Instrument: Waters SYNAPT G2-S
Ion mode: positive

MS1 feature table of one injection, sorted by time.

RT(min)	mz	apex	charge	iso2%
8.21	268.262	7.2e2	-	-
8.21	541.016	7.0e2	-	-
8.21	121.040	6.2e2	-	-
8.21	220.117	6.2e2	-	-
8.21	255.091	6.0e2	-	-
8.21	282.049	6.0e2	-	-
8.21	327.199	5.9e2	-	-
8.21	108.995	5.4e2	-	-
8.21	101.008	5.1e2	-	-
8.21	190.144	4.6e2	-	-
8.21	249.035	3.9e2	-	-
8.21	477.298	3.7e2	-	-
8.21	520.334	3.6e2	-	-
8.21	348.322	3.6e2	-	-
8.21	206.141	3.6e2	-	-
8.21	290.984	3.4e2	-	-
8.21	704.989	3.3e2	-	-
8.21	160.181	3.2e2	-	-
8.21	429.240	2.8e2	-	-
8.21	475.940	2.7e2	-	-
8.26	188.176	1.4e3	-	-
8.26	171.149	1.1e3	-	-
8.26	224.129	1.1e3	-	-
8.26	187.144	9.0e2	-	-
8.26	701.988	8.1e2	-	-
8.26	168.067	7.8e2	-	-
8.26	326.965	6.2e2	-	-
8.26	195.121	5.3e2	-	-
8.26	237.194	5.3e2	-	-
8.26	400.018	4.4e2	-	-
8.26	346.047	4.4e2	-	-
8.26	357.067	4.3e2	-	-
8.26	206.102	4.2e2	-	-
8.26	188.093	2.7e2	-	-
8.26	239.149	2.6e2	-	-
8.34	184.060	1.4e3	-	-
8.34	139.050	1.0e3	-	-
8.34	158.996	9.5e2	-	-
8.34	143.032	9.4e2	-	-
8.34	143.019	8.3e2	-	-
